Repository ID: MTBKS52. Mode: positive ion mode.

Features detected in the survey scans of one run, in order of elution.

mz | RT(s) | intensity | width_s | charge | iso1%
766.712 | 1014 | 1.3e1 | 4 | - | -
567.551 | 1014 | 3.8e1 | 3 | - | -
532.475 | 1014 | 2.4e1 | 4 | - | -
559.492 | 1014 | 2.1e1 | 6 | - | -
523.491 | 1014 | 1.9e1 | 8 | - | -
552.540 | 1015 | 5.6e1 | 7 | - | -
659.628 | 1015 | 2.5e1 | 4 | - | -
112.087 | 1015 | 2.5e1 | 9 | - | -
535.496 | 1015 | 2.2e1 | 4 | - | -
707.474 | 1015 | 1.8e1 | 3 | - | -
577.549 | 1015 | 4.2e1 | 5 | - | -
721.586 | 1015 | 2.6e1 | 5 | - | -
596.601 | 1016 | 5.7e1 | 17 | - | -
593.573 | 1016 | 4.7e1 | 24 | - | -
616.574 | 1016 | 4.4e1 | 7 | - | -
526.517 | 1016 | 3.5e1 | 11 | - | -
452.395 | 1016 | 2.3e1 | 4 | - | -
551.182 | 1016 | 4.3e1 | 4 | - | -
542.115 | 1016 | 4.1e1 | 3 | - | -
510.500 | 1016 | 2.9e1 | 3 | - | -
546.483 | 1016 | 2.0e1 | 4 | - | -
261.135 | 1016 | 1.8e1 | 6 | - | -
543.450 | 1016 | 1.7e1 | 7 | - | -
638.628 | 1017 | 4.5e1 | 7 | - | -
536.511 | 1017 | 4.2e1 | 8 | - | -
494.478 | 1017 | 1.6e1 | 4 | - | -
559.107 | 1017 | 1.5e1 | 4 | - | -
147.935 | 1017 | 1.3e1 | 5 | - | -
550.181 | 1017 | 5.6e1 | 4 | - | -
581.576 | 1017 | 3.6e1 | 4 | - | -
561.511 | 1017 | 3.3e1 | 8 | - | -
341.264 | 1017 | 2.3e1 | 4 | - | -
763.519 | 1017 | 2.2e1 | 8 | - | -
511.499 | 1017 | 2.1e1 | 4 | - | -
518.452 | 1017 | 2.0e1 | 6 | - | -
357.259 | 1018 | 4.1e1 | 5 | - | -
534.490 | 1018 | 3.2e1 | 5 | - | -
586.527 | 1018 | 2.9e1 | 3 | - | -
512.506 | 1018 | 2.6e1 | 4 | - | -
647.640 | 1018 | 2.5e1 | 4 | - | -
533.479 | 1018 | 2.1e1 | 4 | - | -
102.124 | 1018 | 1.5e1 | 3 | - | -
410.356 | 1018 | 1.4e1 | 4 | - | -
605.571 | 1018 | 3.9e1 | 6 | - | -
539.532 | 1018 | 3.8e1 | 11 | - | -
399.313 | 1018 | 3.5e1 | 9 | - | -
313.236 | 1018 | 2.9e1 | 10 | - | -
556.569 | 1019 | 2.5e1 | 4 | - | -
124.088 | 1019 | 1.7e1 | 4 | - | -
510.492 | 1019 | 3.6e1 | 3 | - | -
217.104 | 1019 | 3.4e1 | 17 | - | -
273.169 | 1019 | 2.5e1 | 6 | - | -
415.293 | 1019 | 2.3e1 | 6 | - | -
614.549 | 1020 | 4.6e1 | 7 | - | -
611.629 | 1020 | 3.1e1 | 5 | - | -
535.481 | 1020 | 3.0e1 | 3 | - | -
694.699 | 1020 | 2.9e1 | 5 | - | -
560.522 | 1020 | 4.3e1 | 4 | - | -
563.526 | 1020 | 3.3e1 | 4 | - | -
567.556 | 1020 | 3.2e1 | 5 | - | -
629.570 | 1020 | 2.8e1 | 6 | - | -
650.656 | 1021 | 6.1e1 | 3 | - | -
638.643 | 1021 | 5.0e1 | 3 | - | -
674.644 | 1021 | 4.5e1 | 6 | - | -
621.613 | 1021 | 3.8e1 | 10 | - | -
702.681 | 1021 | 3.5e1 | 5 | - | -
601.530 | 1021 | 3.3e1 | 4 | - | -
520.478 | 1021 | 3.0e1 | 5 | - | -
670.618 | 1021 | 2.9e1 | 6 | - | -
653.654 | 1021 | 2.7e1 | 4 | - | -
705.686 | 1021 | 2.1e1 | 6 | - | -
558.502 | 1021 | 1.9e1 | 3 | - | -
518.466 | 1021 | 1.9e1 | 6 | - | -
506.473 | 1021 | 1.8e1 | 5 | - | -
550.527 | 1021 | 6.1e1 | 5 | - | -
576.539 | 1021 | 5.5e1 | 5 | - | -
357.265 | 1021 | 5.0e1 | 23 | - | -
182.192 | 1021 | 4.9e1 | 5 | - | -
574.522 | 1021 | 4.5e1 | 11 | - | -
401.290 | 1021 | 4.4e1 | 9 | - | -
553.535 | 1021 | 4.0e1 | 4 | - | -
651.648 | 1021 | 3.4e1 | 6 | - | -
589.537 | 1021 | 3.3e1 | 4 | - | -
597.603 | 1021 | 2.7e1 | 3 | - | -
136.025 | 1021 | 1.5e1 | 7 | - | -
596.609 | 1022 | 5.0e1 | 6 | - | -
577.543 | 1022 | 4.3e1 | 6 | - | -
658.624 | 1022 | 4.2e1 | 5 | - | -
526.532 | 1022 | 4.1e1 | 10 | - | -
692.680 | 1022 | 3.9e1 | 10 | - | -
536.518 | 1022 | 3.9e1 | 5 | - | -
647.492 | 1022 | 2.4e1 | 4 | - | -
605.434 | 1022 | 1.8e1 | 3 | - | -
511.482 | 1022 | 1.7e1 | 3 | - | -
634.620 | 1022 | 6.6e1 | 37 | - | -
266.171 | 1022 | 5.9e1 | 3 | - | -
615.550 | 1022 | 4.3e1 | 7 | - | -
672.634 | 1022 | 3.8e1 | 6 | - | -
617.560 | 1022 | 3.4e1 | 4 | - | -
112.088 | 1022 | 2.2e1 | 4 | - | -
